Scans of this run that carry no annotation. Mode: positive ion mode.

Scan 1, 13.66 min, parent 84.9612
m/z=84.9610, i=100; m/z=78.5120, i=14; m/z=78.9992, i=9

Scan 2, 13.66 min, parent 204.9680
m/z=163.0051, i=100; m/z=144.9935, i=56; m/z=180.0222, i=45; m/z=146.9636, i=31; m/z=162.0074, i=26; m/z=165.1189, i=21; m/z=151.9662, i=20; m/z=160.0128, i=20; m/z=181.0147, i=20; m/z=176.9662, i=19
m/z=195.1051, i=18; m/z=198.9264, i=17; m/z=125.9868, i=16; m/z=168.1085, i=15; m/z=134.9656, i=15; m/z=114.9684, i=14; m/z=204.9693, i=14; m/z=97.9910, i=13; m/z=142.9833, i=13; m/z=177.0344, i=13
m/z=119.9428, i=13; m/z=183.0013, i=13

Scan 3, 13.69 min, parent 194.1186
m/z=194.1221, i=100; m/z=135.0432, i=31; m/z=107.9621, i=24; m/z=151.9486, i=18; m/z=178.9945, i=18; m/z=170.9666, i=17; m/z=134.9630, i=14; m/z=178.9178, i=13; m/z=169.9564, i=13; m/z=172.0095, i=13
m/z=170.9836, i=12; m/z=109.9562, i=12; m/z=183.0996, i=12; m/z=98.9896, i=12; m/z=113.0543, i=11; m/z=172.9688, i=11; m/z=97.9930, i=10; m/z=100.9646, i=10; m/z=108.9160, i=10; m/z=142.9686, i=10
m/z=104.9593, i=10; m/z=105.0688, i=10

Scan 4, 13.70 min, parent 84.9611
m/z=84.9618, i=100; m/z=81.5166, i=16

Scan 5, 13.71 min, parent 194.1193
m/z=194.1164, i=100; m/z=135.0440, i=33; m/z=134.9664, i=22; m/z=152.9309, i=21; m/z=76.9293, i=16; m/z=120.9712, i=15; m/z=167.0204, i=15; m/z=98.9747, i=14; m/z=152.1167, i=14; m/z=75.0434, i=13
m/z=167.9211, i=13; m/z=107.9633, i=12; m/z=112.9925, i=12; m/z=161.9113, i=12; m/z=183.9156, i=12; m/z=113.9678, i=12; m/z=149.0093, i=12; m/z=151.9862, i=12; m/z=170.9494, i=12; m/z=164.9808, i=11
m/z=169.9516, i=11; m/z=163.9828, i=11

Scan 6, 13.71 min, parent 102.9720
m/z=88.0244, i=100; m/z=97.0298, i=58; m/z=79.0195, i=45; m/z=100.0350, i=3; m/z=90.0212, i=3; m/z=98.0306, i=2; m/z=84.9604, i=2

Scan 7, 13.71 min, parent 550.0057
m/z=526.9919, i=100; m/z=537.0045, i=42; m/z=115.9622, i=39; m/z=527.4987, i=36; m/z=531.0109, i=33; m/z=526.4988, i=28; m/z=527.9890, i=27; m/z=528.4904, i=25; m/z=519.5022, i=22; m/z=528.9949, i=21
m/z=498.9903, i=20; m/z=262.3278, i=19; m/z=385.1688, i=16; m/z=333.0116, i=15; m/z=119.0058, i=14; m/z=112.9960, i=14; m/z=492.5023, i=14; m/z=520.1367, i=14; m/z=537.5073, i=14; m/z=392.8628, i=14
m/z=474.1817, i=14; m/z=243.9491, i=13

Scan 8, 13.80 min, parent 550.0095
m/z=527.0013, i=100; m/z=527.4959, i=63; m/z=526.5056, i=57; m/z=527.9918, i=41; m/z=133.9712, i=34; m/z=528.9928, i=31; m/z=115.9610, i=26; m/z=528.4920, i=26; m/z=536.9919, i=24; m/z=328.9746, i=23
m/z=510.0084, i=22; m/z=510.5000, i=19; m/z=131.0063, i=19; m/z=299.9302, i=17; m/z=167.0258, i=17; m/z=520.0068, i=17; m/z=149.0141, i=16; m/z=413.4896, i=15; m/z=477.8834, i=15; m/z=329.8373, i=14
m/z=504.7841, i=14; m/z=518.9994, i=13

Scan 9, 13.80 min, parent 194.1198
m/z=194.1201, i=100; m/z=164.9835, i=41; m/z=170.9774, i=37; m/z=170.9454, i=20; m/z=109.9587, i=18; m/z=132.0485, i=15; m/z=146.9774, i=15; m/z=172.9785, i=15; m/z=170.0829, i=13; m/z=151.9509, i=13
m/z=169.9565, i=13; m/z=154.9684, i=12; m/z=152.9522, i=12; m/z=115.9464, i=12; m/z=190.9473, i=12; m/z=184.9700, i=11; m/z=166.9807, i=11; m/z=107.9603, i=10; m/z=146.9361, i=10; m/z=149.9373, i=10
m/z=82.9323, i=10; m/z=125.0359, i=9

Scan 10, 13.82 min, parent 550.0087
m/z=526.9944, i=100; m/z=115.9604, i=54; m/z=527.4951, i=40; m/z=133.9705, i=27; m/z=527.9919, i=23; m/z=526.5123, i=22; m/z=247.9334, i=18; m/z=519.0177, i=16; m/z=113.9644, i=13; m/z=536.9997, i=13
m/z=538.4971, i=10; m/z=526.0009, i=10; m/z=395.8914, i=9; m/z=496.4679, i=9; m/z=320.9179, i=9; m/z=421.9887, i=8; m/z=267.7910, i=8; m/z=323.7630, i=8; m/z=455.2850, i=8; m/z=471.4762, i=8
m/z=155.9588, i=8; m/z=322.8399, i=8

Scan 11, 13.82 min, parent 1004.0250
m/z=943.9921, i=100; m/z=944.9954, i=18; m/z=629.7237, i=11; m/z=790.0085, i=10; m/z=726.5871, i=10; m/z=519.8496, i=9; m/z=946.0029, i=9; m/z=730.7410, i=8; m/z=679.4785, i=7; m/z=470.3023, i=7
m/z=773.5344, i=7; m/z=729.8273, i=7; m/z=352.2061, i=6; m/z=644.6091, i=6; m/z=849.5739, i=6; m/z=457.9411, i=6; m/z=677.0099, i=6; m/z=87.0554, i=6; m/z=696.3932, i=6; m/z=290.8422, i=6
m/z=463.3611, i=6; m/z=673.2070, i=6

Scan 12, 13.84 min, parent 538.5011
m/z=507.4946, i=100; m/z=498.4893, i=85; m/z=519.0017, i=26; m/z=510.0018, i=26; m/z=319.9352, i=22; m/z=461.8882, i=20; m/z=479.4565, i=18; m/z=510.4900, i=18; m/z=183.9560, i=17; m/z=298.7581, i=16
m/z=438.4661, i=16; m/z=495.9673, i=16; m/z=352.8241, i=15; m/z=448.3279, i=15; m/z=394.3626, i=15; m/z=498.4276, i=15; m/z=205.8988, i=14; m/z=363.3116, i=14; m/z=432.8920, i=14; m/z=179.8752, i=14
m/z=191.9516, i=14; m/z=313.2666, i=14

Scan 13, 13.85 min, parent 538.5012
m/z=498.4921, i=100; m/z=507.4953, i=74; m/z=498.9991, i=28; m/z=507.9878, i=10; m/z=500.9994, i=10; m/z=357.8664, i=9; m/z=369.0277, i=8; m/z=456.7928, i=8; m/z=507.9062, i=8; m/z=483.1776, i=8
m/z=516.5143, i=8; m/z=264.8686, i=8; m/z=492.1983, i=8; m/z=237.9487, i=8; m/z=433.3347, i=8; m/z=497.6754, i=8; m/z=306.8319, i=8; m/z=489.4140, i=8; m/z=519.5195, i=8; m/z=186.9902, i=7
m/z=485.1640, i=7; m/z=514.2272, i=7

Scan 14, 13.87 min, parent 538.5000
m/z=507.5001, i=100; m/z=498.4936, i=76; m/z=510.0046, i=21; m/z=508.0081, i=19; m/z=386.9828, i=17; m/z=498.9878, i=15; m/z=412.8701, i=14; m/z=454.9423, i=14; m/z=440.4022, i=14; m/z=468.8621, i=13
m/z=497.3786, i=13; m/z=240.0177, i=12; m/z=240.8424, i=12; m/z=285.8080, i=12; m/z=457.2983, i=12; m/z=485.8310, i=12; m/z=476.2777, i=12; m/z=519.5109, i=12; m/z=257.9232, i=12; m/z=206.8875, i=11
m/z=505.4936, i=11; m/z=371.8110, i=11

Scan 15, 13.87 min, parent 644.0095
m/z=644.0166, i=100; m/z=332.9610, i=18; m/z=228.8019, i=15; m/z=215.7919, i=14; m/z=566.8344, i=14; m/z=303.7770, i=14; m/z=548.2208, i=14; m/z=553.2766, i=14; m/z=622.2547, i=14; m/z=396.2558, i=13
m/z=431.3322, i=13; m/z=456.1683, i=13; m/z=465.2150, i=13; m/z=321.9449, i=13; m/z=423.3578, i=13; m/z=230.8892, i=12; m/z=202.9993, i=11; m/z=228.0026, i=11; m/z=414.8250, i=11; m/z=498.1833, i=11
m/z=500.9016, i=11; m/z=508.8188, i=11

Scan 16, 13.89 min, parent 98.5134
m/z=96.0105, i=100; m/z=87.0061, i=98; m/z=78.0004, i=30; m/z=86.0081, i=9; m/z=88.0245, i=5; m/z=82.9995, i=3; m/z=97.0086, i=3

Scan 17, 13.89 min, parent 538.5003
m/z=498.4904, i=100; m/z=507.5021, i=85; m/z=516.4916, i=30; m/z=451.4959, i=24; m/z=470.8484, i=23; m/z=476.1160, i=22; m/z=448.2957, i=19; m/z=155.9800, i=18; m/z=183.0987, i=18; m/z=446.8539, i=18
m/z=461.4277, i=18; m/z=210.8763, i=17; m/z=510.6764, i=17; m/z=365.8753, i=16; m/z=406.7644, i=16; m/z=440.4361, i=16; m/z=487.9972, i=16; m/z=498.9902, i=16; m/z=473.8991, i=15; m/z=395.4812, i=15
m/z=373.4416, i=14; m/z=481.7640, i=14

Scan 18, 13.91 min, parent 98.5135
m/z=87.0057, i=100; m/z=96.0107, i=78; m/z=78.0005, i=13; m/z=82.9997, i=6; m/z=87.0685, i=4; m/z=79.0048, i=4; m/z=88.0042, i=3; m/z=88.0264, i=2; m/z=89.9655, i=2; m/z=97.0097, i=2
m/z=86.9497, i=2

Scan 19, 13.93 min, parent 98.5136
m/z=87.0054, i=100; m/z=96.0105, i=46; m/z=78.0002, i=14; m/z=86.0084, i=5; m/z=88.0035, i=2

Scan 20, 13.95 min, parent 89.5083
m/z=87.0057, i=100; m/z=78.0004, i=21; m/z=86.0090, i=5; m/z=82.9990, i=3

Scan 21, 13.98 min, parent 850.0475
m/z=808.0016, i=100; m/z=675.9747, i=19; m/z=850.0514, i=18; m/z=809.0024, i=18; m/z=245.9396, i=9; m/z=236.9582, i=8; m/z=317.9354, i=7; m/z=230.9271, i=6; m/z=543.9667, i=6; m/z=299.9227, i=5
m/z=283.8797, i=5; m/z=810.0034, i=4; m/z=279.9594, i=4; m/z=544.9678, i=4; m/z=717.7073, i=4; m/z=299.8570, i=4; m/z=259.9464, i=4; m/z=155.9818, i=4; m/z=248.9170, i=3; m/z=643.7770, i=3
m/z=482.0057, i=3; m/z=379.2730, i=3

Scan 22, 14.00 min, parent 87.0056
m/z=82.9800, i=100; m/z=75.0103, i=90

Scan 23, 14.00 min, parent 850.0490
m/z=808.0005, i=100; m/z=850.0471, i=23; m/z=299.9296, i=16; m/z=228.9074, i=10; m/z=245.9348, i=10; m/z=675.9744, i=9; m/z=225.9332, i=7; m/z=431.9536, i=7; m/z=808.9958, i=6; m/z=396.7555, i=6
m/z=339.9408, i=5; m/z=342.9133, i=5; m/z=304.9282, i=5; m/z=451.9453, i=5; m/z=543.9695, i=5; m/z=358.8016, i=5; m/z=194.9479, i=5; m/z=111.9762, i=4; m/z=514.1867, i=4; m/z=320.9293, i=4
m/z=533.2508, i=4; m/z=669.6921, i=4

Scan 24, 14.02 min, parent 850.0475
m/z=808.0010, i=100; m/z=809.0002, i=23; m/z=850.0446, i=21; m/z=675.9790, i=11; m/z=246.9150, i=8; m/z=523.9454, i=7; m/z=297.9333, i=7; m/z=230.9249, i=7; m/z=299.9258, i=6; m/z=807.8538, i=6
m/z=563.9590, i=6; m/z=194.0002, i=5; m/z=175.9945, i=5; m/z=789.8922, i=5; m/z=808.1224, i=5; m/z=340.9340, i=5; m/z=675.8782, i=5; m/z=228.9101, i=5; m/z=693.9879, i=5; m/z=815.8649, i=4
m/z=622.0178, i=4; m/z=578.0628, i=4

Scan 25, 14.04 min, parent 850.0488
m/z=807.9962, i=100; m/z=850.0469, i=23; m/z=808.9949, i=13; m/z=319.9323, i=9; m/z=248.9154, i=8; m/z=236.9614, i=7; m/z=543.9590, i=6; m/z=563.9734, i=6; m/z=583.3257, i=6; m/z=228.9142, i=6
m/z=703.1149, i=4; m/z=675.9987, i=4; m/z=227.9277, i=4; m/z=810.0132, i=4; m/z=229.9667, i=4; m/z=451.9426, i=4; m/z=229.9187, i=4; m/z=357.9508, i=4; m/z=636.5937, i=4; m/z=542.3003, i=4
m/z=523.9470, i=4; m/z=601.6615, i=3

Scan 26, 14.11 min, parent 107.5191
m/z=86.0089, i=100; m/z=96.0131, i=78; m/z=88.9333, i=78; m/z=87.0056, i=50; m/z=93.0229, i=38; m/z=102.0273, i=38; m/z=95.0148, i=32; m/z=84.0129, i=26; m/z=75.0138, i=10

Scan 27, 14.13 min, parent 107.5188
m/z=86.0085, i=100; m/z=88.9343, i=50; m/z=97.0168, i=32; m/z=95.0160, i=28; m/z=87.0055, i=26; m/z=96.0675, i=16; m/z=84.9611, i=13; m/z=90.9502, i=11; m/z=79.9459, i=7; m/z=89.9410, i=5

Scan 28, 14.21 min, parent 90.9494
m/z=88.0244, i=100; m/z=87.0060, i=45; m/z=79.0205, i=35; m/z=88.0059, i=17; m/z=90.9503, i=10

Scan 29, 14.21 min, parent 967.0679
m/z=922.0071, i=100; m/z=677.9758, i=21; m/z=924.0414, i=16; m/z=704.9006, i=15; m/z=923.0062, i=14; m/z=660.0987, i=11; m/z=330.9734, i=10; m/z=393.8955, i=9; m/z=456.9463, i=9; m/z=922.8956, i=9
m/z=922.8606, i=9; m/z=675.9739, i=8; m/z=273.2852, i=8; m/z=457.8137, i=8; m/z=499.8002, i=8; m/z=716.0281, i=8; m/z=563.9518, i=8; m/z=507.9517, i=7; m/z=820.7537, i=7; m/z=859.6178, i=7
m/z=910.2466, i=7; m/z=921.7052, i=7

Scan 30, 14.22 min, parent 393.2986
m/z=393.2948, i=100; m/z=167.0348, i=23; m/z=143.0870, i=18; m/z=193.0628, i=17; m/z=156.8879, i=16; m/z=202.9015, i=16; m/z=171.9834, i=14; m/z=323.3690, i=14; m/z=222.9131, i=14; m/z=329.1743, i=14
m/z=318.9631, i=13; m/z=161.9823, i=13; m/z=195.0048, i=13; m/z=252.0743, i=12; m/z=307.9204, i=12; m/z=343.8499, i=12; m/z=348.1964, i=12; m/z=149.0221, i=12; m/z=221.0349, i=11; m/z=336.8617, i=11
m/z=246.9225, i=11; m/z=285.1795, i=11

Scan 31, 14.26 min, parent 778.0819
m/z=693.9858, i=100; m/z=736.0291, i=55; m/z=533.3162, i=26; m/z=475.7262, i=24; m/z=647.7731, i=23; m/z=522.3512, i=21; m/z=410.2777, i=20; m/z=587.9346, i=20; m/z=236.9577, i=20; m/z=230.9286, i=19
m/z=588.9146, i=18; m/z=632.8244, i=18; m/z=694.9980, i=18; m/z=561.9730, i=18; m/z=297.0873, i=17; m/z=698.6797, i=17; m/z=410.9411, i=16; m/z=642.3145, i=16; m/z=706.6942, i=16; m/z=694.0312, i=16
m/z=740.1785, i=16; m/z=178.9680, i=15

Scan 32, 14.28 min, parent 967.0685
m/z=922.0124, i=100; m/z=247.9355, i=13; m/z=789.9611, i=11; m/z=927.7194, i=11; m/z=273.3035, i=11; m/z=739.7480, i=10; m/z=693.0113, i=10; m/z=342.9505, i=9; m/z=637.9091, i=9; m/z=573.1547, i=9
m/z=724.1991, i=9; m/z=453.9605, i=8; m/z=677.2086, i=8; m/z=587.6503, i=8; m/z=923.0809, i=8; m/z=321.9384, i=8; m/z=152.9987, i=7; m/z=538.6021, i=7; m/z=602.7539, i=7; m/z=677.9688, i=7
m/z=548.9879, i=7; m/z=796.2667, i=7

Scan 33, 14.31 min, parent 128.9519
m/z=128.9521, i=100; m/z=110.9780, i=19; m/z=101.0615, i=15; m/z=86.9537, i=12; m/z=100.0834, i=10

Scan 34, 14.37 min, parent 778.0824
m/z=693.9955, i=100; m/z=736.0479, i=27; m/z=153.0075, i=21; m/z=496.1867, i=20; m/z=564.9385, i=19; m/z=341.7596, i=18; m/z=364.0131, i=16; m/z=266.9104, i=16; m/z=673.8276, i=16; m/z=231.9901, i=15
m/z=257.9491, i=15; m/z=265.0217, i=15; m/z=467.9721, i=15; m/z=469.9590, i=14; m/z=664.3036, i=14; m/z=537.3427, i=14; m/z=739.9218, i=14; m/z=510.4336, i=14; m/z=606.6255, i=13; m/z=223.1012, i=13
m/z=449.9675, i=12; m/z=627.3802, i=12

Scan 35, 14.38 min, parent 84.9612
m/z=84.9611, i=100; m/z=84.0417, i=11

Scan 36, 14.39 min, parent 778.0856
m/z=693.9860, i=100; m/z=695.0129, i=27; m/z=736.0441, i=22; m/z=586.4601, i=17; m/z=673.7109, i=16; m/z=257.0880, i=14; m/z=681.1390, i=13; m/z=355.8634, i=13; m/z=463.1474, i=13; m/z=176.0432, i=12
m/z=228.9665, i=12; m/z=435.9218, i=12; m/z=456.8266, i=12; m/z=549.8856, i=12; m/z=681.0970, i=12; m/z=297.9319, i=11; m/z=306.8410, i=11; m/z=514.3525, i=11; m/z=169.9562, i=10; m/z=287.9372, i=9
m/z=677.9553, i=9; m/z=736.9533, i=9

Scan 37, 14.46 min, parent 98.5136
m/z=87.0060, i=100; m/z=96.0117, i=51; m/z=78.0000, i=38; m/z=80.0592, i=8

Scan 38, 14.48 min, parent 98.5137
m/z=87.0062, i=100; m/z=96.0108, i=83; m/z=97.0094, i=11; m/z=79.0179, i=8; m/z=78.0016, i=7

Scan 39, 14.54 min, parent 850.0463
m/z=807.9969, i=100; m/z=808.9954, i=17; m/z=850.0446, i=16; m/z=245.9393, i=10; m/z=319.9360, i=6; m/z=227.9208, i=5; m/z=299.9312, i=4; m/z=675.9690, i=4; m/z=584.9910, i=4; m/z=235.9688, i=3
m/z=689.7898, i=3; m/z=657.0298, i=3; m/z=391.9548, i=3; m/z=400.0081, i=3; m/z=431.9530, i=3; m/z=228.9046, i=3; m/z=246.9637, i=3; m/z=321.9296, i=3; m/z=230.9308, i=2; m/z=210.9209, i=2
m/z=474.9451, i=2; m/z=216.9574, i=2

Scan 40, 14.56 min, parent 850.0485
m/z=807.9987, i=100; m/z=809.0026, i=20; m/z=850.0480, i=14; m/z=675.9895, i=6; m/z=227.9327, i=6; m/z=175.9882, i=6; m/z=221.9487, i=5; m/z=299.9263, i=5; m/z=337.9390, i=4; m/z=228.9081, i=4
m/z=225.9292, i=4; m/z=431.9594, i=4; m/z=583.9828, i=3; m/z=143.0572, i=3; m/z=810.0363, i=3; m/z=488.6863, i=3; m/z=274.0193, i=2; m/z=419.8362, i=2; m/z=807.9066, i=2; m/z=536.8173, i=2
m/z=216.9599, i=2; m/z=357.9559, i=2

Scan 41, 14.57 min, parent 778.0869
m/z=693.9902, i=100; m/z=736.0419, i=39; m/z=778.0952, i=33; m/z=317.9327, i=30; m/z=563.0031, i=26; m/z=410.9385, i=24; m/z=337.9301, i=22; m/z=496.9109, i=20; m/z=695.0959, i=20; m/z=580.9907, i=20
m/z=479.8791, i=19; m/z=414.6982, i=17; m/z=427.8263, i=17; m/z=479.8353, i=17; m/z=693.2028, i=17; m/z=515.9766, i=17; m/z=518.9182, i=17; m/z=290.9395, i=16; m/z=561.9635, i=16; m/z=613.8049, i=16
m/z=636.2424, i=15; m/z=357.0066, i=14

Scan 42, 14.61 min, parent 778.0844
m/z=693.9941, i=100; m/z=736.0423, i=52; m/z=561.9732, i=21; m/z=134.9948, i=15; m/z=243.9441, i=15; m/z=557.8091, i=15; m/z=205.9256, i=15; m/z=357.7313, i=15; m/z=694.9971, i=15; m/z=173.9970, i=14
m/z=432.8360, i=14; m/z=516.5109, i=13; m/z=739.9697, i=13; m/z=246.9863, i=12; m/z=654.8751, i=12; m/z=359.8956, i=12; m/z=226.9132, i=12; m/z=646.0142, i=11; m/z=378.6780, i=11; m/z=312.9167, i=11
m/z=327.8265, i=11; m/z=427.9532, i=11

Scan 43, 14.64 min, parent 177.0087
m/z=149.0169, i=100; m/z=128.9512, i=61; m/z=131.0023, i=51; m/z=157.9987, i=28; m/z=146.9615, i=27; m/z=135.9457, i=23; m/z=141.9398, i=23; m/z=158.9710, i=20; m/z=170.9132, i=17; m/z=98.9795, i=16
m/z=100.9919, i=16; m/z=86.9751, i=15; m/z=88.9720, i=15; m/z=89.9638, i=14; m/z=97.0293, i=14; m/z=154.9969, i=13; m/z=125.0031, i=13; m/z=76.9712, i=12; m/z=113.9644, i=12; m/z=123.1188, i=12
m/z=129.9831, i=11; m/z=159.1053, i=10

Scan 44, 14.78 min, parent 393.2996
m/z=393.2979, i=100; m/z=149.0234, i=33; m/z=347.1890, i=15; m/z=166.9859, i=15; m/z=167.0316, i=14; m/z=329.1858, i=12; m/z=128.9680, i=12; m/z=204.8584, i=12; m/z=349.1982, i=12; m/z=245.8544, i=11
m/z=365.1942, i=11; m/z=132.9699, i=11; m/z=223.0452, i=11; m/z=348.2017, i=11; m/z=366.1875, i=10; m/z=368.9420, i=10; m/z=214.9162, i=10; m/z=304.0747, i=10; m/z=293.0619, i=10; m/z=305.2484, i=10
m/z=194.0070, i=9; m/z=113.1306, i=9

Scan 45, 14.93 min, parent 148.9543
m/z=84.9613, i=100; m/z=132.0055, i=41; m/z=102.9717, i=38; m/z=130.9644, i=35; m/z=131.9344, i=27; m/z=100.9925, i=23; m/z=105.9682, i=22; m/z=120.9835, i=21; m/z=82.9831, i=20; m/z=110.0091, i=20
m/z=105.0354, i=19; m/z=116.9739, i=17; m/z=81.0715, i=17; m/z=102.0260, i=16; m/z=78.0069, i=16; m/z=93.0709, i=16; m/z=89.9406, i=15; m/z=80.9959, i=15; m/z=87.0460, i=15; m/z=121.9627, i=12
m/z=113.9420, i=12; m/z=125.9594, i=10

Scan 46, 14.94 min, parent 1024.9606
m/z=1024.9597, i=100; m/z=1003.9411, i=34; m/z=1001.9493, i=28; m/z=1004.9458, i=17; m/z=790.0037, i=16; m/z=922.0078, i=15; m/z=1022.9473, i=15; m/z=1002.9538, i=14; m/z=556.6089, i=13; m/z=611.6965, i=12
m/z=110.0374, i=11; m/z=628.0684, i=11; m/z=862.0323, i=11; m/z=941.6010, i=11; m/z=944.9915, i=11; m/z=256.9785, i=11; m/z=923.0064, i=11; m/z=675.9984, i=10; m/z=535.7753, i=10; m/z=276.9633, i=10
m/z=372.8623, i=10; m/z=506.8249, i=10

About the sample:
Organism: Mus musculus
Mass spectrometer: maXis 4G
Preparation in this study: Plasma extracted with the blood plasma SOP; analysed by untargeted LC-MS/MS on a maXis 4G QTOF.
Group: germ-free mouse
Data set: Nobel twin study blood plasma
